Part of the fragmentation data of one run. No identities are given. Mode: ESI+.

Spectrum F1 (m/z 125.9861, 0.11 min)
40.969 999
41.003 47
41.012 39
55.933 217
57.026 29

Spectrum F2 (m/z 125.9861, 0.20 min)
40.969 999
41.002 38
41.010 34
84.936 230
84.959 454
85.000 12

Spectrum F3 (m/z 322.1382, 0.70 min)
43.017 93
141.973 61
143.018 65
161.003 91
161.099 52
166.046 149
190.043 138
194.104 83
240.861 35
242.248 51
246.120 98
281.137 87
304.125 80
322.138 999

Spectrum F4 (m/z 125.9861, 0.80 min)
82.013 134
82.980 413
83.024 19
84.959 999
85.003 20
97.961 92
108.044 38
109.027 30

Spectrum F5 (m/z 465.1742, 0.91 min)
98.983 408
120.080 999
120.132 73
142.019 339
142.060 32
199.958 791
199.996 87
200.052 47
203.193 81
204.085 65
245.034 377
361.089 266

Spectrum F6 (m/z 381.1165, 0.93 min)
61.026 243
71.068 615
71.101 63
81.033 519
121.060 999
121.101 47
159.104 315
159.162 77
168.067 657
168.116 32
212.029 352
225.122 94
236.020 582
236.082 28

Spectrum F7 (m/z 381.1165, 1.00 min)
44.048 918
81.030 999
103.061 388
103.116 41
105.142 509
139.963 74
151.058 286
160.972 602
218.964 261
230.938 767
239.077 97
248.917 443
271.100 195
378.746 291

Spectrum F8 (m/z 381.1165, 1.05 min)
96.972 38
109.103 61
109.125 7
143.084 124
152.033 102
152.066 24
161.212 28
216.979 148
217.027 9
218.970 119
219.035 7
240.090 30
340.182 33
381.117 999

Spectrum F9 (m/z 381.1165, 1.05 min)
99.042 999
99.074 43
140.066 311
152.962 255
194.001 148
209.188 42
255.112 730

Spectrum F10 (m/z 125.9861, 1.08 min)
40.969 236
81.031 106
84.960 999
84.996 27
85.016 10
96.962 33

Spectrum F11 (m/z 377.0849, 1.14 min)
107.086 31
177.050 207
179.028 36
183.077 208
183.104 31
195.930 98
197.040 192
201.002 125
203.048 33
215.052 131
227.946 34
235.979 93
361.414 35
377.087 999

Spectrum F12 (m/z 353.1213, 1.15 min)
43.017 325
69.000 60
81.034 559
81.072 21
82.945 999
84.031 557
84.078 63
98.975 216
113.084 99
132.849 78
160.005 552
203.083 76
208.263 117
247.236 67

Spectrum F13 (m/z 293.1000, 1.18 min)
137.092 88
187.074 472
187.130 22
205.973 745
206.032 20
216.080 185
220.773 14
234.933 462
293.097 999

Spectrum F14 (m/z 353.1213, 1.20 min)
69.070 999
69.094 65
87.046 473
87.064 62
91.053 426
91.072 60
91.101 17
128.060 236
128.102 17
199.975 323
215.082 329
215.157 20
247.142 80

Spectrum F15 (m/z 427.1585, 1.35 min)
130.084 620
133.030 565
150.078 313
170.058 590
179.034 999
179.200 263
215.045 428
215.155 273
226.054 420
228.098 259
242.106 473
245.062 479
284.112 291
307.128 345

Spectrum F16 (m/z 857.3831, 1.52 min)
138.090 63
420.192 48
422.207 57
426.205 39
448.187 71
454.234 122
480.210 43
482.193 58
497.215 169
498.224 999
569.276 38
631.276 38
645.290 74
663.302 147

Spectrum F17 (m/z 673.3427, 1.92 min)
85.066 20
159.074 8
273.143 8
326.148 10
447.250 9
487.109 11
488.169 14
575.506 13
582.143 7
597.164 8
609.202 12
642.889 9
655.223 12
673.340 999

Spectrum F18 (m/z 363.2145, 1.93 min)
69.068 75
83.048 73
86.097 86
107.087 132
136.039 47
197.131 119
208.058 88
211.146 45
271.136 58
278.214 82
299.139 105
305.246 176
316.103 50
363.213 999

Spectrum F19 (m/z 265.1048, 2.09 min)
168.856 47
265.103 999

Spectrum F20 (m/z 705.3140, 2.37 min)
152.108 166
460.188 211
488.181 503
489.186 89
494.227 160
503.207 145
504.213 999
536.238 132
538.217 593
539.225 139
553.242 292
554.249 312
623.248 131
641.261 265

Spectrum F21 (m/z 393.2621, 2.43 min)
55.052 999
102.032 462
102.061 43
149.132 504
153.829 261
159.079 580
186.106 91
196.074 458
211.080 879
211.138 44
221.132 903
221.209 90
331.829 412
375.163 177

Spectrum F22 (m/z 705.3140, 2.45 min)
406.175 268
460.186 357
467.205 298
476.217 337
488.180 591
504.213 995
538.222 412
552.238 224
553.242 319
554.248 454
555.218 290
563.228 260
591.223 239
641.258 999

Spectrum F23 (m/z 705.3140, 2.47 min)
508.159 24
552.232 110
553.235 49
554.199 28
554.249 288
567.298 22
591.223 29
623.248 30
641.262 795
641.890 25
642.262 52
642.282 43
673.285 273
705.312 999

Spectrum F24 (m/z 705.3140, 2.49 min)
315.156 57
361.193 38
552.236 78
553.238 56
554.246 214
555.250 74
575.223 51
623.248 79
641.260 489
655.235 44
673.245 52
673.289 108
695.881 62
705.312 999

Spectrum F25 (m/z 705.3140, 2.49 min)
267.115 83
299.143 99
361.198 160
460.188 74
504.213 102
508.318 82
552.234 242
554.247 466
591.217 114
641.260 999
642.260 127
673.206 108
673.286 285
705.313 331

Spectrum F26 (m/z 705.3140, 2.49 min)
43.051 339
134.980 295
224.982 339
237.136 319
353.147 347
504.210 999
520.164 281
522.228 282
538.222 401
554.250 308
593.459 272
613.216 322
641.260 354
642.258 272

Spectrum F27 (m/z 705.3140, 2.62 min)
110.035 25
411.212 17
484.739 17
504.215 18
536.237 22
537.240 18
554.250 291
555.248 33
615.214 15
623.243 14
641.262 242
673.286 131
687.297 38
705.313 999

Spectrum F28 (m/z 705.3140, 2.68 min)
320.046 21
373.136 19
504.213 98
536.239 21
552.232 21
553.238 19
554.250 450
555.252 37
641.260 211
641.326 20
655.275 22
656.734 21
673.282 89
705.313 999

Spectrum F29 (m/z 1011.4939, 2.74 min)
111.041 33
249.087 19
267.095 12
267.136 11
327.156 127
355.152 40
415.172 24
517.241 999
518.244 46
1011.491 193

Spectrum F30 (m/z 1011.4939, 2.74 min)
83.009 36
111.041 172
179.083 152
249.088 190
267.100 95
267.135 87
327.157 962
327.249 31
328.159 29
355.151 203
415.173 56
517.241 999
517.356 27
518.244 20

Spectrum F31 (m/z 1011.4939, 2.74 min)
83.010 428
111.005 27
111.041 819
142.076 33
157.101 368
179.083 703
239.106 97
249.088 999
267.099 181
267.134 113
327.157 569
355.152 104
415.171 31
517.241 24

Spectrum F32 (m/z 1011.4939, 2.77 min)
111.040 15
249.088 12
267.099 17
327.157 131
328.024 11
328.162 16
355.150 74
415.175 37
517.150 14
517.241 999
517.354 21
518.247 22
1011.493 160

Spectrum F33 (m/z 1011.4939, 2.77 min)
83.011 53
111.041 87
157.099 26
179.085 98
249.088 326
267.098 103
267.135 154
327.157 999
328.161 25
355.152 236
415.172 101
517.241 807
518.239 22
1011.493 30

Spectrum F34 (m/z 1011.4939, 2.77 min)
83.010 352
111.004 75
111.042 999
157.101 180
179.083 587
239.104 63
249.089 680
267.098 138
267.136 191
327.157 537
328.163 46
351.219 51
538.401 48
628.219 40

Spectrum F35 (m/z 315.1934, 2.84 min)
58.074 435
81.068 237
229.127 98
234.935 371
235.018 9
277.093 118
285.125 365
285.186 14
315.194 999

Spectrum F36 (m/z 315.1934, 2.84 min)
53.038 999
105.067 621
115.054 278
134.074 348
285.325 535

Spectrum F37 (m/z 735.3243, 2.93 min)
140.067 158
551.228 94
552.235 385
582.241 65
583.255 480
584.259 500
585.263 62
639.245 999
640.246 66
671.272 677
672.270 56
685.247 58
703.293 256
735.320 64

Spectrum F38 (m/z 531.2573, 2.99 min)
83.011 124
111.005 49
125.057 420
157.101 86
179.083 165
249.088 505
267.099 178
281.150 79
282.156 28
341.172 999
351.151 29
369.166 133
429.189 82
531.257 147

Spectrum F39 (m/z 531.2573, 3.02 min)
83.010 405
111.004 40
125.057 999
142.078 59
157.100 456
179.083 210
239.103 37
249.089 782
267.101 81
281.152 42
341.171 230
369.167 89
429.182 36
449.834 26

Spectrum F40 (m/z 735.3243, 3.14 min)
311.135 37
551.225 63
552.235 241
582.240 66
583.253 90
584.258 141
585.267 37
612.257 148
639.246 780
640.247 44
671.270 999
672.273 73
703.258 33
703.292 92

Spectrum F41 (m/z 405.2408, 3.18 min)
83.086 17
107.086 32
109.101 25
111.117 32
113.000 101
121.101 21
121.889 17
124.119 21
135.116 23
169.026 999
169.091 25
169.135 13
237.220 68
405.242 102

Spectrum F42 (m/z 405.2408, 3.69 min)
55.054 30
57.070 24
71.085 30
95.084 17
97.101 30
111.117 37
113.000 130
169.026 999
169.075 25
169.109 16
219.210 21
237.219 89
365.769 15
405.242 172

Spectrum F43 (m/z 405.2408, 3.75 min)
43.053 17
55.016 38
57.033 219
67.053 67
69.070 39
70.980 37
81.069 30
83.084 21
91.055 29
94.989 155
97.101 41
112.999 999
113.051 33
169.027 163

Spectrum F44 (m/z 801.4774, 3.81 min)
107.085 11
121.024 11
173.097 11
185.038 13
307.225 36
333.202 31
491.262 182
492.263 18
507.256 19
523.249 26
551.283 84
689.383 13
703.401 12
801.476 999

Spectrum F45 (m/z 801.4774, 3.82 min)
85.028 8
121.101 17
222.121 8
243.082 18
333.203 50
389.228 8
491.261 232
491.342 11
492.265 9
523.247 8
551.281 67
689.387 8
703.404 17
801.475 999

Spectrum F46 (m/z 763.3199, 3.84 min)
137.095 40
295.144 143
297.158 324
319.144 80
461.115 65
639.244 99
657.258 56
671.271 63
681.254 165
699.268 438
703.295 59
713.283 124
731.293 999
732.290 123

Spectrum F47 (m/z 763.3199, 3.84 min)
91.053 103
225.138 110
226.145 95
253.134 143
254.141 91
268.155 146
269.164 126
295.144 440
297.160 999
298.163 158
387.082 113
429.097 96
607.216 144
699.265 136

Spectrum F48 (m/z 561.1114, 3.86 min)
107.912 32
156.962 118
164.967 82
199.109 189
300.806 483
300.880 44
461.206 373
493.228 34
493.780 53
515.467 15
516.177 25
561.109 999

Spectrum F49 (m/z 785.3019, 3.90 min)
293.159 35
295.141 20
297.157 53
317.125 65
319.141 84
331.141 26
389.148 40
425.095 42
457.123 100
483.100 37
721.247 181
753.274 679
754.277 102
785.300 999

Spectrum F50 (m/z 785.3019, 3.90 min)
269.165 403
291.145 208
293.162 296
295.143 247
297.159 999
303.111 183
317.125 312
319.141 720
425.096 155
457.122 161
651.242 139
679.235 150
699.265 151
703.236 208

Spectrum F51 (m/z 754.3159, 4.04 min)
236.199 328
254.040 453
461.134 349
503.194 325
604.257 328
615.221 326
630.241 591
658.238 999
659.244 468
662.267 449
688.234 326
690.263 920
691.275 333
722.289 804

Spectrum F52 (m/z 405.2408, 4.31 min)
57.071 24
69.070 50
83.084 41
94.990 21
95.087 20
111.116 27
112.999 47
122.104 25
135.116 21
169.026 999
169.075 45
219.211 25
237.220 117
405.243 115

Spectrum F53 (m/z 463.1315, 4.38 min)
73.046 134
149.044 132
207.032 294
223.063 758
223.137 23
224.065 34
265.020 33
266.999 155
281.051 999
281.133 33
282.053 32
297.083 39
341.018 50
355.070 260

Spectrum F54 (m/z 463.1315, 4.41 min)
73.047 155
147.065 14
149.045 150
207.032 269
223.064 762
223.136 27
265.019 18
266.999 172
281.051 999
282.052 37
297.082 57
341.018 47
355.069 266
371.100 17

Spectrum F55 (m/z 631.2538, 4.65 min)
333.153 27
455.222 28
469.233 30
497.228 31
511.248 69
522.203 43
537.226 999
538.227 112
554.223 28
555.236 35
569.247 29
571.233 37
581.216 182
582.218 28

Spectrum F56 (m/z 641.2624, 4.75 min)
433.200 293
435.218 193
449.233 158
450.242 146
461.231 151
477.229 309
478.237 152
494.232 342
495.239 697
509.255 474
522.228 258
537.250 282
554.254 181
581.239 999

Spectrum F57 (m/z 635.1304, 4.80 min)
95.084 117
270.100 120
463.210 191
479.215 102
489.188 218
489.227 96
501.192 97
505.230 99
515.206 129
547.232 386
551.267 114
575.229 303
617.123 125
635.131 999

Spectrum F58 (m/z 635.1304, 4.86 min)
461.231 184
497.202 116
498.197 162
502.196 172
515.203 112
516.232 130
543.201 109
547.107 135
550.228 129
575.224 99
576.241 102
607.253 104
617.242 102
635.129 999

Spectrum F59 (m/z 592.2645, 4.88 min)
431.188 38
445.234 42
460.226 214
461.232 144
473.230 58
474.236 35
488.253 144
505.221 77
505.252 43
532.244 217
533.254 999
564.236 75
565.283 55
592.264 467

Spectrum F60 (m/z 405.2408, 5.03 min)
57.031 13
69.070 11
83.084 15
95.086 36
113.001 124
135.115 35
169.026 999
169.076 38
170.026 27
219.211 27
227.995 21
237.220 122
238.223 14
405.242 152

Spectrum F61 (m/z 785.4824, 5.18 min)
101.068 5
305.181 7
424.310 15
616.223 15
703.008 7
709.301 7
739.245 7
753.300 6
780.608 9
780.858 6
785.480 999

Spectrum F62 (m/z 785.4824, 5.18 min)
166.085 10
351.185 9
373.092 8
491.268 11
507.258 33
519.287 7
781.770 7
782.076 10
785.481 999

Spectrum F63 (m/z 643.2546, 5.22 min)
107.048 187
275.121 178
311.139 104
400.162 115
452.231 88
454.157 88
511.216 89
523.265 95
536.243 411
539.264 100
551.266 243
552.274 80
566.208 104
643.252 999

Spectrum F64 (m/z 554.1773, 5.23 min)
73.047 71
147.065 17
207.032 56
223.064 395
266.999 104
281.052 182
297.082 80
341.018 39
355.070 999
355.164 30
356.072 69
371.101 380
372.101 21
429.088 28

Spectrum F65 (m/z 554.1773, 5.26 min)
73.046 57
207.032 41
223.063 383
223.136 12
266.999 122
281.051 188
297.081 53
341.017 36
355.070 999
356.070 65
371.101 364
371.196 13
372.101 20
429.088 32

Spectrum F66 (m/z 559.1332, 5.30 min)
73.045 322
76.045 198
127.838 48
131.087 134
191.925 118
207.032 69
211.022 112
227.041 72
267.867 18
271.994 55
281.052 79
324.227 91
358.072 140
559.131 999

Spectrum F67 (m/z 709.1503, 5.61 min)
195.100 24
313.100 9
314.270 33
337.274 26
358.072 34
360.252 42
373.091 16
460.948 56
575.491 28
597.485 120
599.148 11
704.752 15
704.875 25
709.147 999

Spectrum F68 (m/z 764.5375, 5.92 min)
215.178 86
233.190 207
295.151 30
307.226 58
325.238 426
326.241 28
335.255 28
369.242 65
387.252 104
405.265 277
423.273 283
585.451 159
729.492 94
764.529 999

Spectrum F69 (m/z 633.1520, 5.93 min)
73.047 32
75.042 24
208.145 46
209.030 84
211.026 33
221.086 29
224.065 25
268.996 33
282.048 51
283.051 30
285.051 39
325.236 27
359.067 32
633.150 999

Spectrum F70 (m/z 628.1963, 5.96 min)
73.047 999
73.089 32
147.065 90
149.045 39
207.032 317
221.084 20
223.064 209
265.020 26
266.999 692
268.001 51
281.051 490
324.987 36
341.019 210
355.071 239

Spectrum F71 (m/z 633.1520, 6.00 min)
76.045 88
209.028 165
223.061 189
223.098 24
226.061 177
271.993 90
285.042 296
285.103 25
386.741 38
476.450 22
479.225 66
629.378 37
633.149 999

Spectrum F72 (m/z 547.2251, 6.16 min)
223.063 999
233.137 194
267.036 49
297.084 310
307.158 678
308.159 44
309.083 119
323.098 149
355.071 120
356.068 57
371.102 646
381.177 341
404.180 60
455.192 115

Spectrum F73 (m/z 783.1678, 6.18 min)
101.071 47
102.090 19
300.081 7
373.100 14
559.131 6
778.409 8
779.440 12
783.166 999

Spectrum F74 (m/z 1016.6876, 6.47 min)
60.044 255
60.076 11
101.070 37
102.091 910
102.138 31
138.069 34
444.519 112
573.482 64
703.750 10
803.514 9
1010.354 77
1010.889 14
1016.686 999

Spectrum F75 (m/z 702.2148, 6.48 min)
73.045 81
149.044 111
223.064 481
281.052 106
297.083 306
298.080 77
341.018 429
355.070 845
355.122 77
356.071 120
371.102 999
429.089 763
430.091 105
445.119 648

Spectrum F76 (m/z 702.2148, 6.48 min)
45.022 72
73.047 999
147.065 218
149.045 191
207.033 295
223.065 205
266.999 726
269.155 75
281.051 738
324.986 66
341.018 821
342.019 78
342.717 52
355.069 659

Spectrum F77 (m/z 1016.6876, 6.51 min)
60.044 205
101.071 45
102.091 999
186.219 54
186.233 14
252.250 12
411.322 47
411.353 10
693.924 17
787.103 13
1016.687 546

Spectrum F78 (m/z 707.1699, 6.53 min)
348.265 6
371.091 11
448.113 28
450.111 55
595.464 19
598.905 24
703.364 16
705.092 22
707.167 999

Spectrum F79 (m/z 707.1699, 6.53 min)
111.115 43
335.216 14
340.156 10
358.066 30
392.826 8
397.891 18
433.090 16
608.400 41
660.379 18
703.126 17
705.418 11
707.168 999

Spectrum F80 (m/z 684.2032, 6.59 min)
73.046 836
147.064 414
147.885 57
207.033 83
221.085 470
222.083 158
267.000 217
281.050 290
281.074 85
324.992 113
341.019 999
342.020 66
355.070 303
400.985 76

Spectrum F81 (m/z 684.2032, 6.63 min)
46.064 141
73.046 689
147.065 255
149.047 137
207.032 316
221.083 92
267.000 168
281.049 113
324.987 96
341.018 999
342.021 90
355.071 286
379.389 138
400.986 123

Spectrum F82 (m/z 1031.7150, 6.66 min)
178.150 22
309.242 13
348.803 14
416.219 12
463.267 50
572.512 16
633.609 13
753.487 48
767.504 17
781.518 43
800.487 14
1025.012 17
1029.380 9
1031.714 999

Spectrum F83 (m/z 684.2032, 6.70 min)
73.047 999
147.065 395
208.032 207
221.085 662
266.999 372
281.051 238
282.049 104
324.987 305
341.018 639
355.071 208
400.988 313
415.035 93
429.087 91
598.324 152

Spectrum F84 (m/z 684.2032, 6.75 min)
73.047 186
147.064 152
221.083 233
266.997 71
281.051 209
295.102 143
341.018 238
342.018 52
355.070 508
415.039 47
429.088 999
430.095 52
459.276 38
684.200 586

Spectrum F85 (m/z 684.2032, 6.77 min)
221.083 302
281.053 219
281.214 50
282.048 53
318.252 46
341.019 251
355.069 374
358.281 56
429.088 999
429.211 36
435.509 61
445.120 95
572.472 65
684.202 499

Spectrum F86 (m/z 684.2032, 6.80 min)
73.047 999
147.066 507
207.031 539
207.061 53
221.084 555
266.998 253
281.051 163
324.984 249
341.017 921
341.160 71
341.359 89
355.071 375
356.067 47
427.926 53

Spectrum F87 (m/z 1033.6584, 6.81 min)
187.225 53
341.241 107
419.139 69
580.179 36
724.405 18
737.242 30
906.572 37
907.542 69
923.588 25
924.552 163
945.610 74
987.607 70
1015.651 81
1033.654 999

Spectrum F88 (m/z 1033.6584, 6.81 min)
135.115 698
243.049 288
798.477 306
799.500 393
891.503 314
905.570 425
907.556 469
923.585 927
935.582 301
946.616 393
947.586 999
987.617 767
1015.633 597
1033.659 840

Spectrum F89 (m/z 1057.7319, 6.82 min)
81.068 109
91.054 44
172.105 98
208.083 19
463.260 40
465.854 18
528.370 121
779.505 287
779.633 9
807.378 92
807.536 72
908.642 13
1051.095 12
1057.728 999

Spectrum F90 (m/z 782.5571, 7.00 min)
60.044 215
83.058 12
86.968 18
101.068 19
102.091 999
102.140 16
103.123 23
208.130 83
351.407 24
547.400 24
681.461 34
755.699 60
782.558 582

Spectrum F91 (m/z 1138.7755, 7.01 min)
60.042 47
102.072 208
102.091 999
315.815 17
379.468 49
477.289 37
562.549 14
630.941 11
784.444 47
784.485 24
796.357 37
1102.106 33

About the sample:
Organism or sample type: Thapsia garganica
Preparation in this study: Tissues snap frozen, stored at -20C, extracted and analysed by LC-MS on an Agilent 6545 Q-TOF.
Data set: Thapsia Chemical Defense
Tags: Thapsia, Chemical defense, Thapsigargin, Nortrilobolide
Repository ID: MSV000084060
